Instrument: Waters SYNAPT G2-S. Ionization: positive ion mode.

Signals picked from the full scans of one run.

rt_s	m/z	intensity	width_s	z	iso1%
1382	840.6494	4.1e2	62	-	-
1382	246.7837	4.0e2	20	-	-
1382	846.6649	3.8e2	65	-	-
1382	154.1227	3.4e2	45	-	-
1387	703.4101	7.2e2	115	-	-
1387	652.4069	7.1e2	169	-	-
1387	503.3301	7.0e2	83	-	-
1387	372.6556	4.7e2	78	-	-
1387	340.3918	4.6e2	71	-	-
1387	849.4443	4.1e2	46	-	-
1390	561.3687	7.1e2	46	-	-
1390	811.5852	6.1e2	44	-	-
1390	431.3903	5.8e2	147	-	-
1390	753.4654	5.3e2	69	-	-
1390	748.5509	4.7e2	34	-	-
1390	318.7175	3.5e2	29	-	-
1390	549.4853	3.4e2	66	-	-
1394	835.5909	7.6e2	140	-	-
1394	225.1959	5.9e2	20	-	-
1394	495.2645	5.8e2	103	-	-
1394	461.1944	5.2e2	130	-	-
1394	270.3133	4.1e2	34	-	-
1394	542.2647	3.9e2	25	-	-
1399	829.6721	1.2e3	15	-	-
1399	837.5967	8.6e2	62	-	-
1399	473.3190	5.9e2	61	-	-
1399	277.1916	5.6e2	99	-	-
1399	705.4848	4.7e2	42	-	-
1399	213.2393	3.5e2	49	-	-
1402	607.3884	7.6e2	122	-	-
1402	166.1334	5.8e2	181	-	-
1402	805.4089	5.5e2	71	-	-
1402	734.5292	5.1e2	57	-	-
1402	804.6042	4.4e2	49	-	-
1402	803.6268	4.2e2	20	-	-
1407	813.5997	7.1e2	54	-	-
1407	635.4082	6.1e2	208	-	-
1407	760.5818	5.2e2	86	-	-
1407	228.1008	4.3e2	74	-	-
1411	369.4269	6.9e2	348	-	-
1411	591.3800	6.3e2	111	-	-
1411	833.6799	5.4e2	69	-	-
1411	233.1622	3.8e2	20	-	-
1415	813.6306	9.7e2	103	-	-
1415	280.1903	7.8e2	140	-	-
1415	693.1752	6.5e2	102	-	-
1415	430.2433	6.2e2	46	-	-
1415	516.5391	5.0e2	115	-	-
1415	278.9525	4.8e2	78	-	-
1415	357.2370	3.9e2	49	-	-
1415	368.8592	3.8e2	25	-	-
1419	845.7075	9.7e2	57	-	-
1419	313.3218	7.0e2	20	-	-
1419	775.6115	6.2e2	86	-	-
1419	655.3801	5.6e2	41	-	-
1419	468.5792	4.9e2	24	-	-
1419	840.6351	4.5e2	34	-	-
1419	750.5165	4.4e2	54	-	-
1419	750.5632	4.4e2	54	-	-
1423	843.6583	8.4e2	37	-	-
1423	844.6932	8.2e2	37	-	-
1423	226.1435	5.9e2	46	-	-
1423	331.1497	5.1e2	37	-	-
1423	459.2763	5.0e2	74	-	-
1423	402.4072	4.8e2	37	-	-
1423	309.1890	4.0e2	37	-	-
1423	335.1666	3.9e2	46	-	-
1423	614.1681	3.7e2	41	-	-
1427	371.2286	8.8e2	37	-	-
1427	811.5854	7.3e2	54	-	-
1427	723.4602	7.2e2	37	-	-
1427	539.1614	5.2e2	91	-	-
1427	370.3848	5.1e2	37	-	-
1427	519.1369	5.1e2	65	-	-
1427	359.2383	4.1e2	86	-	-
1431	837.6070	8.2e2	44	-	-
1431	335.1267	7.4e2	37	-	-
1431	365.2766	5.9e2	57	-	-
1431	427.3876	5.4e2	49	-	-
1431	225.1950	5.2e2	29	-	-
1431	429.2944	4.8e2	86	-	-
1431	129.1025	4.8e2	71	-	-
1431	329.1920	4.3e2	37	-	-
1436	702.4148	9.3e2	54	-	-
1436	817.6750	7.7e2	25	-	-
1436	605.3918	7.5e2	61	-	-
1436	751.5655	6.3e2	103	-	-
1436	805.4226	5.4e2	57	-	-
1439	760.5670	6.0e2	24	-	-
1439	762.5645	6.0e2	25	-	-
1439	238.1812	5.3e2	57	-	-
1439	443.2171	4.6e2	41	-	-
1439	520.1364	3.8e2	34	-	-
1444	815.6325	1.0e3	111	-	-
1444	430.0864	8.6e2	46	-	-
1444	395.1660	7.8e2	255	-	-
1444	454.2110	6.4e2	169	-	-
1444	362.3647	6.0e2	37	-	-
1444	747.5438	5.8e2	74	-	-
1444	343.0733	5.6e2	34	-	-
1444	239.1479	4.5e2	49	-	-
1444	315.1760	4.5e2	62	-	-
1444	605.4031	4.3e2	25	-	-
1444	213.8469	4.0e2	32	-	-
1448	759.5587	7.2e2	90	-	-
1448	786.5792	5.4e2	41	-	-
1448	211.1799	5.0e2	54	-	-
1448	812.6073	5.0e2	20	-	-
1448	621.3545	4.8e2	54	-	-
1448	542.2633	4.5e2	34	-	-
1451	839.6463	9.4e2	50	-	-
1451	689.1916	6.5e2	69	-	-
1451	570.5935	6.2e2	115	-	-
1451	746.5591	5.2e2	62	-	-
1451	737.4760	4.6e2	61	-	-
1451	777.5783	4.5e2	20	-	-
1451	785.2282	4.1e2	57	-	-
1456	787.5882	9.2e2	144	1	70
1456	242.2850	7.3e2	41	-	-
1456	311.2029	6.7e2	83	-	-
1456	437.3162	6.6e2	37	-	-
1456	323.1294	5.2e2	20	-	-
1456	299.1609	5.0e2	147	-	-
1456	281.0988	4.9e2	53	-	-
1456	611.3553	4.9e2	37	-	-
1456	473.3234	4.9e2	32	-	-
1456	308.2328	4.6e2	20	-	-
1456	352.8855	3.6e2	29	-	-
1456	724.5132	3.5e2	29	-	-
1460	368.8601	4.6e2	34	-	-
1460	790.5898	3.9e2	54	-	-
1464	814.6128	4.3e2	24	-	-
1468	717.3639	7.6e2	164	-	-
1468	280.1868	6.4e2	25	-	-
1468	719.5174	5.9e2	61	-	-
1473	830.6519	6.3e2	32	-	-
1473	338.6879	4.6e2	46	-	-
